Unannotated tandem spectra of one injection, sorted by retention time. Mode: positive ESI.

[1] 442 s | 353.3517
95.0859 : 167 / 96.9557 : 145 / 122.0320 : 193 / 129.0653 : 145 / 188.0343 : 189 / 201.0512 : 201 / 208.2066 : 149 / 217.0407 : 197 / 223.8947 : 126 / 226.2260 : 167 / 228.1004 : 134 / 283.0410 : 141 / 293.2066 : 201 / 295.2715 : 175 / 302.2046 : 197 / 303.2952 : 123 / 306.7842 : 249 / 308.1414 : 189 / 309.3056 : 123 / 313.1782 : 999 / 313.2229 : 171 / 313.6918 : 149 / 314.0373 : 178 / 314.1774 : 212 / 329.1548 : 126 / 331.2950 : 130 / 350.7606 : 320 / 351.1781 : 193

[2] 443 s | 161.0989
103.0556 : 514 / 104.0559 : 705 / 107.0856 : 691 / 118.0419 : 647 / 131.0576 : 999 / 131.0918 : 250 / 133.0661 : 852 / 134.8777 : 676 / 145.0739 : 470 / 146.0853 : 617

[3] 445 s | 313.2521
110.0877 : 80 / 134.9965 : 440 / 135.0426 : 490 / 146.0724 : 430 / 161.0934 : 480 / 162.0939 : 270 / 172.1477 : 60 / 204.9974 : 460 / 217.0226 : 440 / 225.1168 : 430 / 272.3051 : 130 / 311.1678 : 999

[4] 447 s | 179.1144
117.9305 : 350 / 137.0634 : 275 / 161.0583 : 999 / 162.0537 : 341 / 169.9439 : 366

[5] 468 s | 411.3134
121.0997 : 672 / 137.0540 : 534 / 142.9345 : 362 / 217.1903 : 414 / 228.1725 : 517 / 251.1797 : 810 / 283.1749 : 603 / 299.1994 : 448 / 324.7942 : 982 / 331.2193 : 758 / 343.1113 : 551 / 351.3124 : 586 / 356.1511 : 551 / 360.1955 : 155 / 365.2659 : 586 / 369.2391 : 724 / 380.3986 : 999 / 386.2538 : 620 / 387.4709 : 965 / 391.2007 : 603 / 393.2932 : 586 / 401.7790 : 810 / 408.9055 : 637 / 409.1832 : 603 / 409.2275 : 655 / 409.2660 : 861 / 409.2925 : 896

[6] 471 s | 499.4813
101.9597 : 156 / 158.9680 : 354 / 180.1569 : 385 / 185.1342 : 239 / 199.0193 : 489 / 218.1001 : 312 / 226.9525 : 385 / 229.9491 : 302 / 243.2118 : 135 / 248.0296 : 52 / 269.8516 : 219 / 295.0975 : 364 / 320.8614 : 375 / 332.0017 : 312 / 349.9261 : 166 / 376.0759 : 302 / 435.5263 : 354 / 458.3319 : 166 / 463.2737 : 385 / 482.4010 : 260 / 497.1833 : 250 / 497.3207 : 333 / 497.3712 : 999 / 497.8002 : 385

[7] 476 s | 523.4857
99.0436 : 364 / 131.0828 : 390 / 211.0877 : 254 / 217.0996 : 364 / 266.7558 : 279 / 268.2691 : 313 / 311.2946 : 381 / 311.8798 : 415 / 313.2236 : 288 / 334.2066 : 212 / 363.9554 : 296 / 375.2204 : 525 / 377.2142 : 347 / 391.3112 : 288 / 395.9973 : 432 / 441.2763 : 313 / 441.3473 : 381 / 459.4409 : 339 / 477.4065 : 288 / 492.2937 : 415 / 492.5277 : 229 / 493.1240 : 229 / 496.8159 : 406 / 499.3003 : 559 / 500.3525 : 322 / 515.5318 : 339 / 521.2854 : 279 / 521.3478 : 999

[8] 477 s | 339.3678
97.0988 : 470 / 111.0294 : 627 / 116.9860 : 646 / 135.0039 : 764 / 152.8125 : 960 / 203.2325 : 725 / 211.2467 : 627 / 251.2335 : 862 / 255.1308 : 686 / 270.9612 : 764 / 279.9066 : 490 / 294.8924 : 646 / 319.8896 : 999 / 328.6716 : 568 / 337.0951 : 803 / 337.1230 : 803 / 337.2033 : 725

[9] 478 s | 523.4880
82.9580 : 218 / 200.7667 : 201 / 211.0908 : 207 / 211.2411 : 258 / 212.0951 : 253 / 213.0960 : 247 / 265.1692 : 299 / 268.1227 : 241 / 288.2944 : 212 / 299.0175 : 184 / 313.2943 : 264 / 318.0451 : 247 / 321.8502 : 224 / 368.1699 : 253 / 383.9272 : 281 / 413.4776 : 207 / 420.0173 : 212 / 439.2517 : 230 / 456.5074 : 189 / 465.1569 : 218 / 472.3424 : 195 / 486.8701 : 195 / 490.8427 : 218 / 498.6008 : 247 / 499.3213 : 247 / 503.5492 : 241 / 514.3267 : 253 / 521.3397 : 999

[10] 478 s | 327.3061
132.9828 : 529 / 134.9981 : 901 / 135.0606 : 235 / 139.1094 : 823 / 179.1812 : 862 / 199.1910 : 666 / 216.0573 : 118 / 261.1281 : 940 / 264.0332 : 842 / 265.2470 : 607 / 281.2567 : 901 / 282.2654 : 646 / 285.1476 : 764 / 285.2700 : 921 / 286.2743 : 999 / 289.1430 : 176 / 314.2000 : 157 / 325.1937 : 627

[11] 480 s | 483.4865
98.1074 : 366 / 125.0933 : 349 / 169.1694 : 300 / 171.1072 : 607 / 177.1071 : 433 / 181.9431 : 383 / 185.0806 : 358 / 227.1291 : 699 / 229.1418 : 366 / 239.2321 : 607 / 242.9456 : 550 / 249.0623 : 316 / 309.9890 : 316 / 338.7107 : 383 / 365.2780 : 391 / 381.3313 : 283 / 399.0723 : 391 / 402.4381 : 300 / 412.4265 : 308 / 445.3447 : 366 / 452.2897 : 391 / 452.7867 : 408 / 480.5249 : 374 / 481.2604 : 558 / 481.2732 : 316 / 481.2825 : 391 / 481.3205 : 999 / 481.3595 : 699

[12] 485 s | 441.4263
105.0611 : 581 / 219.9704 : 454 / 226.9541 : 327 / 231.1549 : 999 / 251.2177 : 200 / 252.1995 : 291 / 285.0331 : 817 / 315.0009 : 618 / 327.1655 : 309 / 373.2342 : 454 / 373.3072 : 182 / 374.2728 : 708 / 381.2882 : 726 / 382.3107 : 563 / 382.8867 : 472 / 388.1805 : 109 / 407.4105 : 636 / 430.3106 : 618

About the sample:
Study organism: Homo sapiens
Mass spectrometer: maXis
Preparation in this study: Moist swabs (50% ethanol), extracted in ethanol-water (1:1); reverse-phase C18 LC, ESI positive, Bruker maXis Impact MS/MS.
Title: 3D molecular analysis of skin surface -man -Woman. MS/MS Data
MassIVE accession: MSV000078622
